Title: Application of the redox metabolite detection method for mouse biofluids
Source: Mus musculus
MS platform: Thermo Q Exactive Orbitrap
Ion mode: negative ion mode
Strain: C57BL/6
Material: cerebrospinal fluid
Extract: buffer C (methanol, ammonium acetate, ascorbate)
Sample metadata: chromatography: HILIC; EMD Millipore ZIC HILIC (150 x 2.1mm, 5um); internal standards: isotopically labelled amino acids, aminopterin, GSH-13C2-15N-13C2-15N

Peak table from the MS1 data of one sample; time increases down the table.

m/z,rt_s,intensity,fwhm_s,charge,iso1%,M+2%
157.051,722,1.8e4,15,-,-,-
127.999,725,8.2e4,70,-,-,-
96.977,725,7.7e4,11,-,-,-
251.016,725,7.3e4,20,-,-,-
188.020,725,6.3e4,68,-,-,-
94.993,725,5.3e4,109,-,-,-
231.000,725,3.2e4,18,-,-,-
213.002,725,2.5e4,24,-,-,-
187.061,725,2.4e4,28,-,-,-
313.931,725,2.3e4,9,-,-,-
138.942,725,2.0e4,26,-,-,-
198.004,727,1.1e5,118,-,-,-
319.031,727,2.6e4,8,-,-,-
158.944,727,2.5e4,66,-,-,-
212.989,727,2.0e4,11,-,-,-
136.974,727,1.8e4,15,-,-,-
295.885,729,3.7e4,18,-,-,-
134.865,729,2.3e4,20,-,-,-
134.047,731,3.7e4,35,-,-,-
93.019,731,2.6e4,13,-,-,-
357.066,731,2.3e4,10,-,-,-
123.009,731,2.0e4,68,-,-,-
113.036,731,1.8e4,18,-,-,-
105.056,731,1.8e4,13,-,-,-
119.035,731,1.8e4,33,-,-,-
197.007,733,3.5e4,11,-,-,-
432.127,733,3.0e4,17,-,-,-
133.066,733,2.7e4,15,-,-,-
154.087,733,2.6e4,188,-,-,-
86.025,733,2.4e4,57,-,-,-
251.165,733,2.1e4,12,-,-,-
199.983,733,2.0e4,20,-,-,-
175.034,736,9.1e4,7,-,-,-
96.977,736,8.3e4,11,-,-,-
332.063,736,3.8e4,11,-,-,-
278.999,736,3.8e4,12,-,-,-
253.002,736,3.4e4,15,-,-,-
349.041,736,3.3e4,5,-,-,-
276.932,736,3.2e4,49,-,-,-
297.883,736,3.2e4,7,-,-,-
114.020,736,2.7e4,173,-,-,-
309.174,736,2.3e4,11,-,-,-
373.039,736,1.8e4,10,-,-,-
174.013,738,3.5e4,18,-,-,-
197.958,738,2.3e4,50,-,-,-
93.019,740,3.4e4,9,-,-,-
125.061,740,1.9e4,37,-,-,-
234.984,742,3.0e4,13,-,-,-
152.981,742,3.0e4,99,-,-,-
169.098,742,2.0e4,33,-,-,-
125.900,742,2.0e4,15,-,-,-
166.015,742,1.9e4,48,-,-,-
306.985,743,9.4e4,4,-,-,-
426.938,743,3.6e4,7,-,-,-
257.981,743,3.6e4,4,-,-,-
416.947,743,2.3e4,11,-,-,-
211.134,744,2.5e4,15,-,-,-
166.957,744,2.2e4,28,-,-,-
133.066,747,1.8e4,11,-,-,-
351.057,749,8.4e4,4,-,-,-
257.981,749,2.9e4,5,-,-,-
224.916,749,2.7e4,7,-,-,-
126.020,749,2.6e4,39,-,-,-
92.025,749,2.6e4,146,-,-,-
306.898,749,2.4e4,14,-,-,-
242.221,749,2.4e4,10,-,-,-
112.040,749,2.0e4,85,-,-,-
198.954,751,7.5e4,328,-,-,-
116.960,751,3.7e4,479,-,-,-
254.015,751,3.2e4,78,-,-,-
135.945,751,2.5e4,68,-,-,-
154.999,751,2.3e4,35,-,-,-
244.929,751,2.2e4,5,-,-,-
117.056,751,2.1e4,42,-,-,-
153.092,751,2.0e4,22,-,-,-
153.031,751,2.0e4,33,-,-,-
93.019,753,2.9e4,18,-,-,-
134.973,753,2.5e4,94,-,-,-
159.103,753,2.2e4,26,-,-,-
123.056,753,1.9e4,28,-,-,-
396.961,755,7.6e4,6,-,-,-
306.985,755,5.9e4,4,-,-,-
278.999,755,4.4e4,6,-,-,-
253.002,755,3.4e4,9,-,-,-
364.991,755,2.9e4,8,-,-,-
134.961,755,2.1e4,26,-,-,-
332.063,756,4.3e4,7,-,-,-
367.052,757,6.8e4,7,-,-,-
359.043,757,6.4e4,8,-,-,-
197.007,757,3.9e4,9,-,-,-
138.942,757,2.4e4,24,-,-,-
125.024,757,2.2e4,66,-,-,-
150.938,757,1.9e4,22,-,-,-
96.977,760,8.4e4,13,-,-,-
138.965,760,3.7e4,24,-,-,-
178.957,760,2.8e4,24,-,-,-
114.936,760,2.5e4,11,-,-,-
165.997,760,2.4e4,39,-,-,-
133.014,760,2.3e4,22,-,-,-
140.978,762,1.0e5,55,-,-,-
134.047,762,2.6e4,15,-,-,-
221.182,762,2.4e4,14,-,-,-
125.036,762,2.1e4,13,-,-,-
238.128,762,1.8e4,8,-,-,-
313.931,762,1.8e4,7,-,-,-
143.035,764,2.2e4,24,-,-,-
240.871,766,3.7e4,14,-,-,-
174.017,766,2.9e4,37,-,-,-
103.040,766,2.8e4,105,-,-,-
130.015,766,1.9e4,15,-,-,-
416.947,767,2.5e4,4,-,-,-
180.958,768,9.8e4,322,-,-,-
258.921,768,5.8e4,203,-,-,-
237.871,768,2.7e4,7,-,-,-
125.061,768,2.1e4,28,-,-,-
196.936,768,2.1e4,20,-,-,-
350.045,768,1.9e4,8,-,-,-
145.123,771,3.1e4,189,-,-,-
238.870,771,2.4e4,12,-,-,-
166.957,771,2.1e4,46,-,-,-
242.873,771,1.9e4,15,-,-,-
136.033,771,1.9e4,33,-,-,-
306.985,772,9.8e4,4,1,10,-
426.938,772,4.6e4,4,-,-,-
99.009,773,1.7e5,77,-,-,-
349.042,773,9.8e4,16,-,-,-
96.970,773,7.3e4,134,-,-,-
142.999,773,3.4e4,35,-,-,-
111.020,773,3.3e4,105,-,-,-
122.033,773,3.0e4,77,-,-,-
173.082,773,3.0e4,90,-,-,-
346.878,773,2.5e4,15,-,-,-
190.919,773,2.2e4,31,-,-,-
112.999,773,2.1e4,79,-,-,-
305.213,773,2.0e4,11,-,-,-
125.900,773,1.9e4,15,-,-,-
351.057,774,1.0e5,4,-,-,-
367.052,774,3.8e4,6,-,-,-
278.999,774,2.3e4,6,-,-,-
257.981,775,4.4e4,9,-,-,-
163.113,775,2.1e4,42,-,-,-
172.917,775,1.8e4,28,-,-,-
204.913,777,6.7e4,341,-,-,-
347.026,777,2.5e4,11,-,-,-
157.051,777,2.4e4,26,-,-,-
188.955,777,2.3e4,77,-,-,-
131.071,777,2.1e4,113,-,-,-
118.942,777,1.8e4,39,-,-,-
93.019,779,3.0e4,11,-,-,-
159.103,779,2.8e4,22,-,-,-
183.103,779,2.4e4,9,-,-,-
158.976,779,2.3e4,64,-,-,-
167.038,779,1.8e4,39,-,-,-
351.057,781,4.9e4,7,-,-,-
306.985,782,1.4e5,7,1,9,6
257.982,782,5.8e4,4,-,-,-
426.938,782,4.4e4,7,-,-,-
416.947,782,3.8e4,8,-,-,-
152.989,782,3.1e4,123,-,-,-
134.047,782,3.0e4,15,-,-,-
155.071,784,2.4e4,179,-,-,-
153.092,784,2.0e4,24,-,-,-
93.019,786,3.6e4,33,-,-,-
148.962,786,3.5e4,92,-,-,-
121.041,786,2.4e4,83,-,-,-
141.056,786,2.0e4,37,-,-,-
129.039,786,1.8e4,11,-,-,-
351.057,788,7.6e4,6,-,-,-
295.885,788,4.0e4,7,-,-,-
220.936,788,3.5e4,8,-,-,-
297.883,788,2.6e4,12,-,-,-
221.182,788,2.4e4,14,-,-,-
268.924,788,2.0e4,15,-,-,-
152.044,788,1.8e4,26,-,-,-
96.977,790,8.5e4,13,-,-,-
298.914,790,4.0e4,18,-,-,-
257.925,790,2.1e4,37,-,-,-
292.891,790,2.0e4,32,-,-,-
127.004,793,1.3e5,74,-,-,-
74.994,793,6.6e4,469,-,-,-
173.958,793,6.0e4,99,-,-,-
117.056,793,2.6e4,26,-,-,-
260.929,793,2.4e4,22,-,-,-
144.976,793,2.1e4,96,-,-,-
296.883,793,2.1e4,35,-,-,-
352.895,793,2.0e4,26,-,-,-
165.997,793,1.9e4,22,-,-,-
246.930,795,7.1e4,305,-,-,-
133.066,795,2.5e4,63,-,-,-
187.061,795,2.1e4,9,-,-,-
133.014,797,1.9e4,26,-,-,-
251.165,797,1.8e4,6,-,-,-
351.057,799,6.7e4,6,-,-,-
138.942,799,2.5e4,26,-,-,-
112.040,799,2.1e4,31,-,-,-
336.869,799,2.0e4,37,-,-,-
233.191,799,1.8e4,18,-,-,-
332.063,800,1.8e4,4,-,-,-
140.978,801,1.3e5,126,-,-,-
134.047,801,3.3e4,31,-,-,-
111.045,801,2.0e4,160,-,-,-
166.015,801,1.9e4,24,-,-,-
122.968,803,1.4e5,170,-,-,-
320.896,803,3.7e4,101,-,-,-
194.940,803,3.4e4,181,-,-,-
194.952,803,2.1e4,35,-,-,-
199.134,803,2.1e4,33,-,-,-
265.164,803,1.9e4,7,-,-,-
159.103,803,1.8e4,9,-,-,-
86.025,806,2.9e4,68,-,-,-
344.853,806,2.4e4,4,-,-,-
155.947,806,2.0e4,11,-,-,-
351.057,808,5.6e4,5,-,-,-
169.087,808,3.8e4,57,-,-,-
201.113,808,2.4e4,15,-,-,-
126.020,808,2.0e4,28,-,-,-
289.020,810,2.8e4,14,-,-,-
152.981,810,2.0e4,46,-,-,-
360.889,810,2.0e4,15,-,-,-
173.009,812,1.6e5,9,-,-,-
137.967,812,1.2e5,9,-,-,-
253.002,812,9.9e4,4,-,-,-
166.054,812,9.1e4,222,-,-,-
364.991,812,6.7e4,4,-,-,-
72.993,812,5.4e4,9,-,-,-
198.990,812,4.8e4,39,-,-,-
174.017,812,4.4e4,15,-,-,-
103.004,812,3.8e4,15,-,-,-
121.041,812,3.6e4,51,-,-,-
151.051,812,3.4e4,20,-,-,-
161.046,812,3.2e4,99,-,-,-
153.092,812,3.1e4,18,-,-,-
199.983,812,2.9e4,15,-,-,-
166.044,812,2.8e4,20,-,-,-
143.035,812,2.8e4,18,-,-,-
312.902,812,2.7e4,25,-,-,-
74.025,812,2.6e4,7,-,-,-
206.031,812,2.1e4,11,-,-,-
107.934,812,2.1e4,13,-,-,-
464.992,812,2.0e4,10,-,-,-
299.044,812,2.0e4,12,-,-,-
146.046,812,1.8e4,11,-,-,-
276.992,814,2.5e4,11,-,-,-
123.056,814,2.4e4,100,-,-,-
238.889,817,3.3e4,5,-,-,-
93.019,817,2.6e4,13,-,-,-
207.139,817,2.1e4,20,-,-,-
156.954,817,1.8e4,11,-,-,-
196.936,817,1.8e4,26,-,-,-
297.884,819,2.3e4,10,-,-,-
166.958,819,2.2e4,22,-,-,-
187.061,819,2.2e4,62,-,-,-
367.052,820,1.1e5,4,-,-,-
373.039,820,9.5e4,4,-,-,-
306.986,820,8.0e4,4,-,-,-
332.063,820,7.2e4,6,-,-,-
278.999,820,6.1e4,4,-,-,-
253.002,820,4.5e4,5,-,-,-
364.991,820,2.5e4,4,-,-,-
175.033,821,1.3e5,9,-,-,-
304.068,821,4.0e4,6,-,-,-
257.981,821,3.5e4,5,-,-,-
173.082,821,2.5e4,159,-,-,-
199.134,821,2.2e4,20,-,-,-
105.056,821,2.1e4,11,-,-,-
125.900,821,2.0e4,11,-,-,-
431.031,821,1.9e4,7,-,-,-
224.916,821,1.8e4,9,-,-,-
266.151,823,1.9e4,9,-,-,-
197.958,825,2.5e4,11,-,-,-
96.009,825,2.2e4,137,-,-,-
149.061,825,1.8e4,11,-,-,-
156.955,825,1.8e4,9,-,-,-
306.986,828,6.5e4,4,-,-,-
364.991,828,3.9e4,4,-,-,-
257.981,828,2.5e4,7,-,-,-
286.922,828,2.0e4,14,-,-,-
183.103,828,2.0e4,35,-,-,-
190.919,828,1.9e4,39,-,-,-
133.014,828,1.8e4,22,-,-,-
256.891,830,3.5e4,51,-,-,-
134.973,830,2.8e4,58,-,-,-
137.036,832,5.0e4,404,-,-,-
137.024,832,3.1e4,186,-,-,-
188.955,832,2.6e4,65,-,-,-
96.985,832,2.4e4,22,-,-,-
313.931,832,2.2e4,11,-,-,-
211.134,832,2.0e4,18,-,-,-
351.057,834,1.2e5,4,-,-,-
367.053,834,3.1e4,7,-,-,-
194.082,834,2.7e4,33,-,-,-
347.026,834,2.3e4,24,-,-,-
72.993,834,2.0e4,17,-,-,-
134.047,834,1.9e4,9,-,-,-
93.019,836,3.6e4,21,-,-,-
178.096,836,2.6e4,70,-,-,-
234.933,836,1.8e4,14,-,-,-
96.977,839,6.9e4,13,-,-,-
117.056,839,2.2e4,40,-,-,-
158.976,839,1.8e4,44,-,-,-
232.925,841,9.5e4,44,-,-,-
153.092,841,2.1e4,10,-,-,-
297.153,842,4.3e4,16,-,-,-
174.955,842,5.3e4,39,-,-,-
351.057,842,4.7e4,3,-,-,-
188.020,842,4.5e4,48,-,-,-
297.883,842,3.4e4,3,-,-,-
294.180,842,3.3e4,19,-,-,-
309.174,842,2.2e4,18,-,-,-
96.960,842,2.2e4,29,-,-,-
190.036,842,1.8e4,13,-,-,-
214.000,844,5.1e4,329,-,-,-
142.999,844,2.9e4,30,-,-,-
234.158,844,2.6e4,22,-,-,-
434.844,844,2.1e4,29,-,-,-
141.056,844,2.1e4,8,-,-,-
125.061,844,1.9e4,54,-,-,-
295.885,845,3.4e4,8,-,-,-
108.045,845,2.2e4,6,-,-,-
233.924,845,2.0e4,9,-,-,-
153.031,845,1.9e4,6,-,-,-
140.966,847,6.7e4,241,-,-,-
134.047,847,2.8e4,11,-,-,-
166.958,847,2.5e4,33,-,-,-
194.082,847,2.4e4,8,-,-,-
99.009,848,1.4e5,337,-,-,-
153.113,848,9.1e4,22,-,-,-
96.977,848,7.4e4,11,-,-,-
173.958,848,7.3e4,73,-,-,-
221.182,848,2.4e4,6,-,-,-
185.091,848,1.9e4,18,-,-,-
123.045,848,1.8e4,14,-,-,-
127.999,850,5.2e4,45,-,-,-
351.057,850,3.6e4,4,-,-,-
169.087,850,3.1e4,44,-,-,-
155.947,850,2.4e4,21,-,-,-
207.139,850,2.0e4,50,-,-,-
154.087,853,2.5e4,101,-,-,-
134.047,853,2.5e4,6,-,-,-
93.019,853,2.5e4,15,-,-,-
156.953,853,2.2e4,26,-,-,-
144.976,853,2.1e4,50,-,-,-
163.113,853,2.1e4,20,-,-,-
143.071,854,7.0e4,200,-,-,-
280.905,854,3.4e4,191,-,-,-
362.855,854,2.1e4,15,-,-,-
146.046,854,1.9e4,6,-,-,-
251.016,855,4.7e4,56,-,-,-
194.906,856,3.8e4,36,-,-,-
254.982,856,3.8e4,17,-,-,-
170.010,856,2.3e4,25,-,-,-
297.883,856,2.1e4,5,-,-,-
165.997,856,2.0e4,47,-,-,-
235.954,856,1.8e4,11,-,-,-
144.030,857,2.0e4,44,-,-,-
143.035,857,1.8e4,33,-,-,-
224.083,859,3.0e4,15,-,-,-
149.061,859,2.3e4,12,-,-,-
306.897,859,2.2e4,8,-,-,-
169.098,859,1.9e4,17,-,-,-
119.035,859,1.9e4,35,-,-,-
113.036,860,2.7e4,6,-,-,-
190.036,860,1.8e4,21,-,-,-
138.942,862,2.3e4,43,-,-,-
116.929,863,4.3e4,50,-,-,-
135.945,863,2.1e4,23,-,-,-
116.080,865,2.8e4,30,-,-,-
169.124,865,2.5e4,72,-,-,-
93.019,866,3.3e4,18,-,-,-
123.009,866,2.1e4,8,-,-,-
173.118,866,1.9e4,8,-,-,-
159.103,866,1.9e4,27,-,-,-
166.023,866,1.9e4,57,-,-,-
351.057,868,1.2e5,3,-,-,-
175.032,868,4.4e4,8,-,-,-
134.047,868,4.2e4,15,-,-,-
367.052,868,2.5e4,5,-,-,-
157.051,868,2.4e4,27,-,-,-
183.103,868,2.1e4,23,-,-,-
92.025,868,2.0e4,20,-,-,-
107.934,868,2.0e4,12,-,-,-
72.993,868,1.9e4,32,-,-,-
396.960,869,6.7e4,11,-,-,-
332.063,869,5.0e4,5,-,-,-
253.002,869,2.6e4,8,-,-,-
302.052,869,2.3e4,3,-,-,-
276.992,869,2.2e4,3,-,-,-
426.938,869,1.8e4,5,-,-,-
257.981,869,1.8e4,6,-,-,-
416.842,871,2.2e4,8,-,-,-
197.958,871,2.1e4,70,-,-,-
223.077,871,1.8e4,5,-,-,-
212.075,872,2.1e4,9,-,-,-
211.134,872,2.1e4,36,-,-,-
117.056,872,1.9e4,24,-,-,-
163.113,874,1.9e4,11,-,-,-
135.945,874,1.9e4,6,-,-,-
119.035,874,1.8e4,9,-,-,-
394.851,875,3.4e4,18,-,-,-
125.900,875,1.8e4,38,-,-,-
